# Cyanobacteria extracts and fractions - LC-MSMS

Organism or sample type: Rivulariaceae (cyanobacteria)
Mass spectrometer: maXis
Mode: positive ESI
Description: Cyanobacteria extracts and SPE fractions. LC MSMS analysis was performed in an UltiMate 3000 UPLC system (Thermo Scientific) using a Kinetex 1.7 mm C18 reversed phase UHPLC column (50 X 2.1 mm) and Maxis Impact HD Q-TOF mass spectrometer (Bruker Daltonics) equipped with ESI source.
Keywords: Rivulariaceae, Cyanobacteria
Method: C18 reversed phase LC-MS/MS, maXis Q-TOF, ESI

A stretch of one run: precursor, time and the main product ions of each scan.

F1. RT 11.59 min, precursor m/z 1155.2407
356.073;1 448.098;1 467.098;1 521.105;4 522.105;2 541.119;2 542.134;1 596.125;1
615.135;1 1017.264;100 1018.063;1 1018.268;98 1019.265;76 1019.747;1 1020.269;51 1020.956;1
1021.264;26 1022.261;12 1023.249;5 1024.269;2 1152.292;3 1153.237;1 1153.298;3

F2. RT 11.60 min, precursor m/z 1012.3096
149.020;7 167.033;5 221.066;5 223.045;10 225.026;8 237.062;65 238.062;13 239.071;9
266.985;4 281.037;11 284.996;13 285.997;4 297.070;7 299.049;36 300.049;8 301.048;5
311.087;4 341.008;9 355.060;100 356.061;32 357.059;18 359.020;36 360.021;11 361.018;9
371.093;39 372.093;16 373.084;9 415.030;6 429.083;38 430.083;17 431.080;8 445.113;15
446.117;5 447.110;4 503.104;8 504.106;5

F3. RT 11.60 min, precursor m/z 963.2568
147.041;13 149.019;25 167.032;24 207.013;9 221.066;26 222.066;7 225.025;37 226.026;7
239.078;62 240.079;12 241.077;5 281.037;37 282.039;8 284.997;13 295.091;8 299.049;100
300.050;25 301.046;10 341.007;20 342.008;7 344.968;6 355.060;75 356.061;23 357.058;12
359.020;62 360.019;23 361.017;12 415.030;30 416.031;10 417.027;6 418.988;5 429.082;39
430.082;19 431.080;10 503.103;15 504.102;7

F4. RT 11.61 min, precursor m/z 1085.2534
150.991;2 225.016;2 299.041;3 373.065;6 374.065;2 447.087;16 448.087;6 449.082;4
450.093;2 467.099;14 468.102;5 469.096;5 521.107;46 522.107;20 523.104;12 524.105;3
541.118;42 542.119;23 543.119;14 544.116;4 595.128;15 596.128;7 597.129;5 615.139;15
616.137;12 617.140;5 689.159;4 1017.265;100 1018.268;88 1019.265;83 1020.265;44 1021.265;21
1022.269;8 1023.266;2 1039.251;3 1040.255;2

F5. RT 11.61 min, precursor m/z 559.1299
559.128;100 559.376;15 559.514;27

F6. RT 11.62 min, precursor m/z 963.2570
73.010;6 147.039;11 149.020;27 167.032;26 207.013;6 221.065;32 222.066;8 225.025;37
226.025;6 239.078;63 240.079;14 241.076;5 281.037;32 282.038;10 284.997;19 295.090;7
299.049;100 300.049;27 301.046;16 341.008;25 342.006;7 344.967;9 355.060;83 356.061;26
357.058;13 359.019;69 360.019;23 361.017;13 415.030;31 416.030;14 417.026;10 429.083;52
430.085;18 431.081;10 503.105;13 504.106;8

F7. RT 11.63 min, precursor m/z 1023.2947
147.040;8 149.021;19 167.032;26 221.067;27 225.024;33 226.026;9 239.078;67 240.076;14
241.072;9 281.038;24 284.997;13 295.089;11 299.049;73 300.049;21 301.044;25 341.008;17
355.060;100 356.061;38 357.060;23 358.065;8 359.019;64 360.021;23 361.016;15 369.114;10
371.097;7 415.030;30 416.034;13 417.026;8 429.081;65 430.085;22 431.079;15 432.081;9
503.106;26 504.104;14 505.097;10 1020.261;10

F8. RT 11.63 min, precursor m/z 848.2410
147.035;5 149.020;5 163.036;4 167.029;4 181.052;5 182.050;5 221.067;4 237.062;100
238.064;30 239.075;11 281.042;6 284.998;9 298.031;4 299.048;17 300.052;6 301.046;3
311.089;16 312.088;3 355.058;37 356.061;21 357.057;11 359.019;9 360.023;5 371.055;7
373.076;5 400.979;4 404.029;3 415.034;7 416.032;4 429.081;4 430.081;3 503.100;7
504.094;5 505.103;4 578.134;3 848.235;4

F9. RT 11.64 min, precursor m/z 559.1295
559.129;100 559.299;6 559.374;6 559.515;20

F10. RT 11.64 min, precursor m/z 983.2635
73.010;4 147.039;4 149.020;6 167.031;7 221.066;6 223.047;16 225.025;6 237.063;4
239.076;11 240.078;4 266.988;4 281.037;10 284.994;14 285.998;4 297.070;9 299.049;43
300.051;8 301.044;5 341.004;8 355.060;100 356.061;30 357.061;24 358.063;5 359.017;27
360.021;7 361.013;6 371.092;49 372.093;19 373.083;9 415.027;6 429.081;28 430.084;8
431.081;8 445.116;15 446.116;10 503.103;6

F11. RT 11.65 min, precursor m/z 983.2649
149.019;6 167.032;7 221.065;4 223.045;26 224.048;6 225.027;8 239.079;10 281.037;11
282.043;4 284.997;19 285.996;5 297.071;10 299.050;37 300.046;12 301.046;4 341.007;17
342.012;4 355.060;100 356.063;34 357.064;18 358.058;5 359.019;39 360.020;14 361.020;4
371.092;49 372.093;17 373.086;9 375.063;3 415.028;6 429.082;38 430.084;15 431.082;11
445.115;25 446.115;8 447.115;5 503.099;5

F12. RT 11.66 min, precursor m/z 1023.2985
147.040;11 149.021;23 167.030;23 207.012;9 221.067;35 222.066;8 223.050;10 225.025;31
239.079;58 240.078;13 281.036;19 284.997;10 299.048;95 300.051;37 301.049;20 341.007;11
343.000;7 355.060;100 356.062;29 357.057;22 359.018;56 360.018;13 361.013;14 362.016;9
369.116;7 371.094;15 415.032;28 416.029;9 429.083;54 430.082;26 431.077;23 489.054;7
503.102;27 504.104;11 505.104;8 1019.268;8

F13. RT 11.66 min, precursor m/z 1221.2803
285.026;4 433.066;3 434.083;3 467.095;26 468.096;13 469.098;7 541.119;100 542.120;38
543.120;28 544.115;8 545.120;5 581.112;7 582.116;4 583.105;3 615.140;31 616.135;17
617.140;10 618.132;4 619.149;3 655.130;30 656.136;21 657.124;13 689.158;9 690.154;6
729.153;11 730.161;7 731.157;8 732.153;3 1151.291;53 1152.293;68 1153.290;55 1154.292;31
1155.295;21 1156.293;11 1175.270;4 1176.258;4

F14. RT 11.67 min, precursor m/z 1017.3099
149.019;7 167.032;8 223.047;14 224.047;7 225.025;8 237.062;81 238.063;23 239.064;19
281.036;12 282.039;7 283.037;7 284.997;16 285.998;7 299.050;34 300.050;19 301.046;12
341.006;10 355.061;100 356.061;53 357.059;49 358.057;13 359.021;37 360.020;21 361.017;14
371.093;37 372.095;20 373.089;20 415.033;7 429.083;31 430.084;26 431.081;22 432.084;9
445.116;11 446.118;7 447.115;9 504.108;7

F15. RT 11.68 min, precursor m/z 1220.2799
285.023;6 359.058;4 467.099;24 468.096;8 469.099;5 507.100;5 541.119;100 542.119;48
543.117;33 544.119;11 545.115;7 581.110;10 583.106;4 615.138;34 616.137;16 617.134;11
655.131;38 656.135;20 657.132;9 658.136;5 689.163;7 690.164;5 729.154;13 730.153;6
731.159;4 1151.292;68 1152.292;65 1153.291;61 1154.287;39 1155.281;23 1156.288;11 1157.287;7
1173.275;5 1174.284;4 1175.282;5 1177.284;4

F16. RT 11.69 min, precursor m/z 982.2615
147.042;8 149.018;16 167.031;16 221.065;9 223.046;18 225.028;11 239.080;25 281.041;12
284.996;22 299.049;35 300.049;10 341.006;10 342.011;8 355.061;100 356.061;35 357.056;21
359.018;38 360.022;8 361.020;6 371.091;63 372.093;20 373.089;13 415.028;8 429.079;32
430.084;13 431.083;9 445.114;19 446.109;7 447.110;6 503.101;9 534.970;7 535.968;6
594.940;7 668.957;12 683.019;9 758.023;8

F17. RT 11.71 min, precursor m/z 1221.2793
211.000;4 285.025;12 433.071;4 467.098;29 468.099;14 469.095;12 541.118;100 542.120;61
543.117;33 544.119;10 545.121;4 581.109;8 583.109;6 615.143;35 616.140;17 617.137;12
618.142;5 655.131;34 656.134;18 657.129;12 658.131;7 689.158;8 690.170;4 729.152;10
730.151;6 731.148;7 732.143;5 1151.289;61 1152.293;71 1153.287;68 1154.287;43 1155.288;31
1156.281;15 1157.290;5 1174.260;5 1218.197;4

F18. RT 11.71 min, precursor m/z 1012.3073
167.032;9 221.065;7 223.047;9 237.062;71 238.063;16 239.081;15 266.988;4 281.039;7
284.996;18 297.067;5 299.050;40 300.047;15 301.043;6 341.014;8 342.007;5 355.061;100
356.060;44 357.060;16 358.061;5 359.018;34 360.024;7 361.022;5 371.093;53 372.094;17
373.092;13 415.026;6 416.030;7 429.082;34 430.085;20 431.083;10 432.080;5 445.120;11
446.122;5 447.102;7 503.097;7 505.096;5

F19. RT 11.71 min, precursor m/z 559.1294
355.060;4 357.069;5 515.220;4 559.127;100

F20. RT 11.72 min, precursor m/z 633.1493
355.064;6 357.059;4 631.112;5 633.149;100

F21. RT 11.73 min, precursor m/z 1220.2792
210.999;5 285.025;6 286.021;6 359.046;5 467.096;30 468.097;12 469.100;9 470.096;4
541.118;100 542.120;39 543.116;35 544.120;11 545.124;4 581.110;9 583.118;4 615.138;31
616.145;16 617.138;8 618.138;7 655.134;27 656.136;19 657.129;13 658.129;8 689.160;14
690.161;6 691.165;5 729.154;14 730.155;7 731.148;6 1151.292;72 1152.295;69 1153.291;62
1154.292;46 1155.288;29 1156.285;13 1174.270;4

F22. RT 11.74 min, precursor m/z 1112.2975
147.040;14 149.019;15 167.031;18 207.013;6 221.065;29 225.025;31 226.026;5 239.079;66
240.079;13 266.983;5 281.038;19 284.996;14 295.090;19 296.093;6 299.049;71 300.048;18
301.049;12 341.008;19 355.061;100 356.061;35 357.061;25 359.020;43 360.021;20 361.012;11
373.072;5 415.030;13 416.025;11 417.025;5 418.979;7 429.082;58 430.086;22 431.079;16
432.083;5 490.050;5 503.106;6 1110.249;4

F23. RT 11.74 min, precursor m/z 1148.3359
73.010;3 149.020;3 167.031;5 223.047;13 224.047;3 239.078;7 281.037;7 282.041;3
284.997;8 285.997;3 297.069;10 299.049;29 300.046;6 301.045;4 341.011;8 355.060;100
356.062;31 357.058;16 358.061;3 359.018;40 360.019;11 361.016;6 371.093;46 372.093;19
373.089;10 374.086;5 415.029;8 429.083;44 430.081;14 431.080;9 445.115;16 446.117;9
447.112;7 503.103;9 504.106;3 505.105;3

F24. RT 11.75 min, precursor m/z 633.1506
633.148;100

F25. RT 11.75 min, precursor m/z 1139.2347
225.024;3 355.056;7 359.013;3 371.093;3 429.090;3 1137.240;74 1139.234;100

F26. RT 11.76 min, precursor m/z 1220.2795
211.000;9 285.025;12 286.027;4 359.051;4 467.096;27 468.098;13 469.100;7 470.094;4
507.092;5 541.119;100 542.122;45 543.119;30 544.117;11 545.116;8 581.111;10 583.109;3
615.138;35 616.137;16 617.141;16 618.140;4 655.135;28 656.137;17 657.137;12 659.125;3
689.156;6 690.168;4 691.163;4 729.152;14 730.156;6 731.153;6 1151.291;75 1152.294;65
1153.292;69 1154.289;44 1155.281;24 1156.292;9

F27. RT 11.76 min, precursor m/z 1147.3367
149.020;4 167.031;4 221.065;5 223.046;10 224.046;4 225.023;7 239.079;8 266.984;3
281.036;15 282.036;3 284.997;12 285.994;4 295.090;3 297.070;7 299.051;26 300.047;9
341.009;11 342.001;4 355.061;100 356.061;32 357.059;23 359.019;36 360.021;10 371.093;54
372.094;19 373.088;12 374.092;4 415.031;7 429.082;43 430.083;15 431.083;9 432.075;3
445.113;29 446.116;10 447.110;8 503.104;8

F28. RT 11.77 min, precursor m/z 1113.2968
73.010;5 149.019;20 167.032;14 207.013;7 221.067;31 222.065;5 225.025;31 239.078;57
240.078;15 241.078;8 266.987;5 281.037;21 282.036;8 284.997;13 286.995;5 295.089;9
299.049;58 300.050;18 301.048;8 341.007;18 355.061;100 356.062;30 357.060;19 359.019;42
360.020;18 361.018;6 369.116;7 373.074;7 415.029;17 416.029;11 417.030;7 429.082;53
430.084;21 431.078;13 503.109;11 505.099;6

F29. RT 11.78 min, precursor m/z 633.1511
356.065;5 357.057;4 633.150;100

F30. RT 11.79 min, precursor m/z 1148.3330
149.020;5 167.034;8 221.065;4 223.044;16 225.027;7 239.079;7 281.038;6 284.997;14
285.994;4 295.090;4 297.072;7 299.050;30 300.049;14 301.047;7 341.008;11 342.009;4
355.061;100 356.061;32 357.060;28 358.059;6 359.019;37 360.023;11 361.018;11 371.092;47
372.095;15 373.087;10 415.033;4 416.032;4 429.082;44 430.084;20 431.081;8 432.083;4
445.111;19 446.114;12 447.112;5 503.101;7

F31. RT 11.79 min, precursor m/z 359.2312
357.187;5 359.231;100

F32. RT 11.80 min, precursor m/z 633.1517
355.059;4 357.069;4 359.040;4 567.371;4 633.152;100

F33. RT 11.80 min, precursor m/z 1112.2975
147.039;7 149.019;19 167.031;28 207.012;7 221.066;28 223.060;6 225.026;37 226.023;11
239.079;66 240.079;12 241.079;6 281.037;17 282.037;8 284.995;19 295.088;14 296.095;7
299.050;61 300.051;20 301.046;6 341.008;13 342.007;6 355.059;100 356.062;26 357.058;22
359.019;43 360.020;17 373.073;7 401.974;6 415.031;9 429.084;60 430.085;30 431.082;24
503.103;20 505.100;6 1109.270;10 1110.259;12

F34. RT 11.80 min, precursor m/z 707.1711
223.047;4 285.993;2 357.054;3 360.026;2 434.263;2 453.219;4 454.210;3 552.325;3
579.362;4 705.512;4 707.174;100

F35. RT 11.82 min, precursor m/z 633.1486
223.038;7 267.246;4 281.036;4 300.053;5 355.059;12 356.058;5 357.064;6 373.098;6
431.074;6 562.120;5 563.132;8 630.605;4 633.150;100

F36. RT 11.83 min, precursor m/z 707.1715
223.049;4 301.042;3 356.054;3 357.054;5 360.019;4 431.083;5 551.338;4 552.335;3
607.399;4 636.151;4 643.448;3 705.136;3 705.512;4 707.170;100

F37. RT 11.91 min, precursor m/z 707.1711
226.934;3 284.995;5 286.993;3 289.047;3 299.051;6 356.056;4 357.060;5 358.061;3
360.029;3 361.017;6 437.194;3 439.201;3 551.323;7 607.401;3 608.414;3 664.461;3
705.495;3 705.567;3 707.169;100

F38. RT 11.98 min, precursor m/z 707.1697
91.023;3 223.043;5 225.038;5 281.038;3 355.061;11 356.060;3 357.056;5 358.058;3
359.013;3 361.016;4 362.015;3 374.086;3 437.183;3 495.261;4 497.032;3 607.393;3
663.494;4 704.456;3 705.141;3 707.169;100

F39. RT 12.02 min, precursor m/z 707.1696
223.056;4 284.991;4 299.049;5 301.046;4 355.056;12 356.061;6 357.053;5 358.053;3
359.060;3 437.184;3 495.255;5 496.270;4 551.328;5 641.453;5 663.448;4 705.141;3
707.169;100

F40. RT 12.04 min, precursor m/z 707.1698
224.044;3 284.028;5 299.064;9 300.051;4 355.063;5 356.061;5 357.061;10 360.030;5
361.016;8 373.089;5 375.074;4 429.094;4 432.092;4 437.190;6 551.320;10 607.346;4
607.392;7 608.392;4 663.465;5 704.448;4 705.113;4 707.169;100
